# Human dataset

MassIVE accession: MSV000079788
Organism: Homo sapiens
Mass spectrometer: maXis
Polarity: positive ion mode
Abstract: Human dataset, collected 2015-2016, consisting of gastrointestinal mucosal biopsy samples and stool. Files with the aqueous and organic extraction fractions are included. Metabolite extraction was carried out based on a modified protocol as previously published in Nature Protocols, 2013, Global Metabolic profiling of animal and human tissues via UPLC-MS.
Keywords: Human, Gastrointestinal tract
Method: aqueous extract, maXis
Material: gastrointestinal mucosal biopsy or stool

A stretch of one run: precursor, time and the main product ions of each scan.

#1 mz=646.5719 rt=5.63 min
S (20-50%) | 644.012,623.302,622.297,555.286,442.272,425.268,410.172,409.244,394.226,366.193,365.191,337.169,300.156,298.174,295.143,267.142,248.160,245.174,244.162,217.081,216.108,214.121,201.128,183.149,175.119,173.090,147.113,137.079,130.085,110.071
VS (50-100%) | 628.331,446.254,209.105,181.096,136.075,120.081

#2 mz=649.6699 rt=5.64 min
S (20-50%) | 630.345,629.333,622.292,493.264,447.263,446.253,443.273,395.199,394.210,345.232,312.170,298.175,280.166,264.104,260.104,232.146,230.147,215.115,213.105,211.138,209.093,201.123,197.089,185.089,183.150,157.057,147.114,136.075,130.090,129.100,110.070
VS (50-100%) | 628.340,442.272,214.117,181.097,120.080

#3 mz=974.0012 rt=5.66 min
S (20-50%) | 914.467,868.449,866.944,744.373,707.337,658.360,641.342,629.318,511.285,494.269,465.278,445.246,413.230,395.213,343.172,310.133,298.175,215.119,181.096,169.094,153.100,120.081
VS (50-100%) | 974.000,913.467,867.446,842.431,743.364,628.336,493.277,442.276,412.218,394.210,280.163,232.140,214.119,199.104

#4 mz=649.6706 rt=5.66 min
S (20-50%) | 629.339,622.293,595.300,594.296,447.258,425.248,410.172,395.220,395.183,394.205,349.208,339.211,330.179,300.158,298.175,266.122,230.149,229.115,214.119,201.123,197.090,183.149,137.077,110.071,102.055
VS (50-100%) | 628.342,523.213,446.257,442.276,280.163,199.107,187.142,186.124,181.096,136.076,120.080

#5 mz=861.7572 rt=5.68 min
S (20-50%) | 786.034,785.725,698.405,642.355,526.281,461.235,446.262,441.718,441.210,428.246,411.217,408.235,365.203,349.221,313.192,254.153,244.156,244.099,242.115,231.132,228.128,204.137,181.103,171.112,157.091,155.079,147.114,136.078,120.081
VS (50-100%) | 861.764,337.192,337.157,248.157,209.102,129.102,110.068

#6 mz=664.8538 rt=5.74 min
M (5-20%) | 620.370,570.301,494.321,481.341,442.204,427.191,409.187,399.195,382.260,381.254,353.254,300.156,299.140,277.128,266.162,249.122,243.134,215.137,215.101,213.156,213.086,197.127,185.162,173.092,147.076,131.080,130.053,120.080,110.070
S (20-50%) | 328.113,310.204,268.164,169.096,141.101,129.102
VS (50-100%) | 622.025

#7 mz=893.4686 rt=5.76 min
M (5-20%) | 792.135,647.289,481.299,439.236,376.227,337.174,256.151,229.117,201.123
S (20-50%) | 771.894,770.181,739.907,731.405,722.888,638.248,599.789,550.283,543.343,497.279,475.299,425.304,397.321,328.125,327.241,249.159,243.114,228.173,211.144,211.118,199.178,197.124,136.076,129.103,120.084
VS (50-100%) | 326.241,227.175

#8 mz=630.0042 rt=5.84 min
M (5-20%) | 571.291,470.240,444.252,392.139,344.195,311.166,257.141,212.104,195.072,178.132,153.104,130.086
S (20-50%) | 553.275,546.327,530.204,501.208,414.174,398.221,343.196,342.183,325.190,285.133,267.109,249.097,242.149,235.109,229.102,218.150,213.160,201.107,147.112,129.103,120.081
VS (50-100%) | 529.207,185.165,110.071

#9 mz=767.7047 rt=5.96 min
S (20-50%) | 701.323,688.275,681.629,605.307,600.316,588.326,577.273,538.257,478.202,430.207,328.190,285.126,251.123,228.129,227.179,216.141,201.122,198.123,187.074,186.121,185.164,181.097,175.124,169.131,159.115,159.091,155.082,146.060,136.074,110.069,102.052,101.066
VS (50-100%) | 250.119,199.177,129.099,120.080

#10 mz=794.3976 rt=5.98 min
S (20-50%) | 787.432,754.385,731.929,722.397,719.346,692.344,682.656,616.762,545.323,473.297,363.116,316.148,300.157,268.163,266.159,260.148,258.107,247.068,243.135,231.113,229.118,218.132,215.149,201.122,197.125,188.081,187.146,185.166,185.127,159.089,136.074,120.080,112.101,101.066
VS (50-100%) | 173.127,129.101

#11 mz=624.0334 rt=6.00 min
W (0-5%) | 624.033,558.016,475.994,455.986,393.969
M (5-20%) | 540.004,477.987
VS (50-100%) | 622.029

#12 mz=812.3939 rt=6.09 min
M (5-20%) | 705.349,657.351,650.348,545.306,539.251,538.263,532.264,514.265,412.217,392.186,388.218,363.179,302.159,293.109,257.133,256.093,251.118,243.137,233.165,186.098,160.092,138.051,127.090,121.084,103.056
S (20-50%) | 701.324,409.218,318.185,188.115,175.117,136.074,129.100
VS (50-100%) | 362.170,215.104,187.106,120.080

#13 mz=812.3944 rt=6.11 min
M (5-20%) | 732.149,727.382,468.264,414.197,373.169,231.094,226.141,215.128,183.114,176.120,110.069
S (20-50%) | 783.349,732.052,701.327,686.407,532.275,515.321,475.256,449.215,387.245,336.137,317.145,286.150,261.155,258.105,235.108,233.163,201.118,159.092,136.074,129.104,121.081
VS (50-100%) | 362.170,215.103,187.108,120.081

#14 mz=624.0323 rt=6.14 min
W (0-5%) | 624.030,558.015,475.991,455.987,413.976,393.969
M (5-20%) | 540.005,477.988
VS (50-100%) | 622.029

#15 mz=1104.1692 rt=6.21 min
M (5-20%) | 1034.667,937.989,928.419,797.202,688.996,492.246,396.187,345.212,234.177
S (20-50%) | 1072.052,1033.834,1020.154,1018.819,928.465,897.803,817.702,588.372,515.244,465.229,464.726,444.287,425.307,392.143,376.199,333.153,326.250,310.162,228.177,201.124,199.177,199.149,186.087,181.094,136.072,120.079
VS (50-100%) | 227.174

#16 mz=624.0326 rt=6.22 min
W (0-5%) | 624.034,475.992,455.987,413.975,393.971
M (5-20%) | 558.016,540.005,477.988
VS (50-100%) | 622.029

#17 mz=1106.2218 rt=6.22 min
M (5-20%) | 1103.803,1102.382,1077.885,1042.749,1029.493,948.999,722.338,716.378,710.418,495.253,464.729,426.314,357.171,327.246,281.225,226.149,200.142,199.141,199.109,137.080
S (20-50%) | 964.438,928.448,588.365,489.309,475.291,425.306,376.219,362.210,284.121,244.162,200.175,199.180,129.102,120.079
VS (50-100%) | 326.242,227.175

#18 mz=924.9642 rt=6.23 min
S (20-50%) | 730.913,724.286,640.382,603.311,577.410,533.294,499.297,388.205,315.180,291.143,290.149,284.196,277.156,276.167,272.170,261.089,249.155,249.124,247.103,240.102,231.095,222.125,219.119,217.081,216.096,200.102,187.051,173.079,170.063,159.091,136.077,131.083,110.068,101.072
VS (50-100%) | 129.101,120.081

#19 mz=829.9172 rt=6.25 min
M (5-20%) | 716.365,515.260,226.156
S (20-50%) | 807.379,749.844,546.270,465.728,425.308,362.207,327.250,313.155,312.227,284.126,256.140,249.163,244.168,235.146,228.178,213.159,213.087,201.123,199.143,197.126,195.083,185.121,175.121,171.152,159.091,136.077,129.102,120.080
VS (50-100%) | 465.230,464.732,326.245,227.174,199.179

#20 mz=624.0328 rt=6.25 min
W (0-5%) | 624.034,558.013,477.989,475.994,455.986,393.971
M (5-20%) | 540.005
VS (50-100%) | 622.028

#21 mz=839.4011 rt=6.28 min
M (5-20%) | 837.290,730.185,717.384,679.054,634.297,579.717,464.750,425.267,361.139,327.243,327.158,259.086,212.107,200.137,54.916
S (20-50%) | 825.998,731.366,724.029,622.034,465.240,425.308,326.243,284.133,245.170,244.162,235.148,226.119,213.159,200.183,199.143,171.150,130.062,129.102
VS (50-100%) | 227.174,199.180,136.075

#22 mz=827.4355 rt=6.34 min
S (20-50%) | 807.409,774.910,749.837,663.282,622.033,546.266,537.225,473.234,465.245,465.217,444.274,410.171,383.192,326.244,315.190,298.178,284.127,242.178,235.142,226.157,213.087,199.179,199.106,195.116,189.087,187.071,183.147,181.102,171.149,169.100,136.076
VS (50-100%) | 464.731,244.167,227.173,129.101,120.079

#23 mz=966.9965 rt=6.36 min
M (5-20%) | 398.314
S (20-50%) | 929.809,870.485,858.317,840.413,773.427,739.773,737.614,692.024,588.372,529.213,475.279,428.186,425.309,382.154,350.135,343.195,343.144,327.250,312.227,301.163,283.135,263.142,243.137,242.147,231.096,228.178,213.160,200.138,186.091,185.133,185.092
VS (50-100%) | 326.244,227.175,199.181,120.079

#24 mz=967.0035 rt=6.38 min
M (5-20%) | 935.461,754.354,744.404,701.383,673.332,672.788,589.373,560.372,489.303,444.294,426.319,382.157,370.194,276.172,256.139,253.165,253.121,235.111,220.106,216.096,213.160,213.090,199.144,185.165,129.061
S (20-50%) | 967.008,622.012,588.374,425.311,136.073,129.103,120.080,110.074
VS (50-100%) | 326.242,227.173,199.181

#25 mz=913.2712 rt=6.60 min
M (5-20%) | 696.842,326.138,183.152,138.063
S (20-50%) | 895.486,806.401,802.942,802.409,746.885,746.394,694.319,644.324,640.798,533.265,492.214,377.125,373.181,347.163,312.154,276.175,244.093,240.097,230.149,212.123,200.098,191.117,181.058,159.090,130.105,121.080,120.081,110.071,104.053,102.052
VS (50-100%) | 136.075,129.102

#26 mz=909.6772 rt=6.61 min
S (20-50%) | 812.088,803.451,802.939,746.895,725.389,699.604,696.829,689.863,646.687,597.006,581.817,385.191,348.144,327.199,314.156,300.155,256.157,247.110,242.146,241.080,231.107,229.140,219.114,218.155,207.110,201.118,201.083,185.088,183.140,183.110,175.116,167.084,129.063
VS (50-100%) | 136.076,129.102,120.081

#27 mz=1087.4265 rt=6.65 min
S (20-50%) | 1048.110,1047.074,1039.074,1038.093,997.077,996.569,940.036,889.023,824.504,773.963,772.982,732.385,716.938,698.387,631.404,526.238,457.171,436.216,356.176,356.143,331.170,277.111,242.150,215.138,201.122,186.120
VS (50-100%) | 1047.593,889.526,824.015,823.495,717.452,716.440,630.421,216.101,129.102,120.079

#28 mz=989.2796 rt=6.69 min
S (20-50%) | 895.999,859.463,803.943,711.381,680.382,670.363,664.384,640.318,573.346,478.291,427.716,412.223,405.221,391.203,361.199,347.674,347.173,341.228,315.167,296.149,276.169,244.096,240.097,226.115,225.127,219.109,159.084,129.062,120.082,118.064,110.070,102.052
VS (50-100%) | 803.445,191.111,136.076,129.103

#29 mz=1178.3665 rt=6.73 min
M (5-20%) | 996.583,772.988,370.253,249.127,185.092
S (20-50%) | 1104.163,1103.660,1048.607,1047.594,1047.088,997.573,997.081,942.119,939.571,890.405,889.026,824.504,824.008,823.514,717.438,716.944,712.315,630.931,474.205,441.258,286.136,259.105,227.108,216.100,183.114,177.109,138.058,136.075,121.083,120.079
VS (50-100%) | 129.101

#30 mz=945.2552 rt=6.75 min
M (5-20%) | 889.540,889.025,841.391,840.391,824.504,823.998,773.484,717.439,665.052,630.902,630.417,476.738,365.157,346.138,341.214,336.156,317.145,316.115,244.097,243.110,242.149,231.099,227.100,226.083,213.084,212.141,197.127,136.075
S (20-50%) | 823.521,716.943,716.433,277.116,216.096,102.053
VS (50-100%) | 129.102,120.080

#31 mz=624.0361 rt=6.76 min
W (0-5%) | 624.034,558.017,477.987,475.993,455.986,393.969
M (5-20%) | 540.006
VS (50-100%) | 622.029

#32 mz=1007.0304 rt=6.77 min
S (20-50%) | 997.570,996.574,940.042,889.517,889.015,840.387,824.512,823.996,773.476,772.971,716.448,698.737,475.180,469.233,468.225,443.266,420.699,364.145,356.141,348.156,277.118,259.108,244.093,233.058,231.100,215.139,201.125,187.142,173.125,136.074,104.053
VS (50-100%) | 823.507,716.944,216.097,129.102,120.080

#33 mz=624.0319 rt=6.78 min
W (0-5%) | 624.027,558.015,475.994,455.986,415.973,393.969,331.954
M (5-20%) | 540.005,477.988
VS (50-100%) | 622.029

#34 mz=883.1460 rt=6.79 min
M (5-20%) | 773.484,772.984,574.383,524.316,292.129,243.133,241.080,233.059,228.132,227.104,205.100,188.098,173.129,121.083
S (20-50%) | 824.507,824.005,823.507,717.447,716.942,716.445,698.740,698.394,573.873,356.143,277.117,259.109,242.148,229.116,216.098,215.136,201.123,187.144,187.071,157.097
VS (50-100%) | 129.102,120.080

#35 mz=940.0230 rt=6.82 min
M (5-20%) | 889.041,841.398,736.438,717.447,699.056,639.289,564.285,477.241,403.199,403.167,372.142,346.136,341.218,317.149,242.148,240.132,233.060,199.072,187.071,185.128,173.125,102.053
S (20-50%) | 840.385,824.519,824.015,823.507,773.487,772.986,716.944,716.439,286.137,259.105,216.098,201.124
VS (50-100%) | 129.102,120.080

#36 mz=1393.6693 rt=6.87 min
M (5-20%) | 1391.329,1371.655,1298.133,1223.646,1165.556,850.475,737.371,685.845,683.314,612.821,603.249,601.273,553.252,471.234,442.233,425.190,374.245,326.168,284.124,242.146,215.139,199.104,185.130,129.099,120.077
S (20-50%) | 1286.595,682.297,571.272,488.202,470.222,358.140,246.108,229.080,133.060
VS (50-100%) | 357.139,244.092

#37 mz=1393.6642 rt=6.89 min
M (5-20%) | 1391.336,1287.590,1223.630,1070.490,1057.985,964.973,829.362,737.369,700.323,686.846,686.353,685.850,683.301,612.305,554.258,553.260,543.268,528.226,488.197,471.226,442.228,258.108,245.098,231.094,133.060,129.103,129.062
S (20-50%) | 1393.655,682.304,571.271,470.222,358.144,246.106,229.083
VS (50-100%) | 357.140,244.093

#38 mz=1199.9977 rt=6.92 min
S (20-50%) | 1036.453,997.001,784.324,737.376,573.283,572.273,571.281,553.257,488.208,471.223,471.191,442.233,374.257,374.175,358.142,326.165,310.155,259.103,245.090,244.135,242.148,235.108,230.117,229.083,214.156,201.132,197.133,133.063,129.100,114.055,101.068
VS (50-100%) | 470.219,357.142,246.107,244.091,120.079

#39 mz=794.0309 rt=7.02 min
S (20-50%) | 792.411,770.060,691.361,640.372,637.346,553.287,512.307,365.242,350.220,312.151,262.112,249.164,240.096,237.132,228.133,219.156,219.113,216.095,214.120,213.088,201.121,200.103,197.126,187.072,186.122,185.163,171.117,166.063,126.089,111.072
VS (50-100%) | 209.104,173.130,156.077,129.102,120.081,110.070

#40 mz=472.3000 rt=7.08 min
VS (50-100%) | 460.787,455.285,417.668,415.969,397.281,396.194,391.876,391.065,379.832,359.247,345.854,342.402,339.268,337.994,334.993,334.916,321.076,315.371,313.941,298.896,283.850,281.922,272.032,265.912,264.920,264.040,263.090,262.880,256.922,240.006,229.086,218.996,218.952,183.119,160.990,141.009
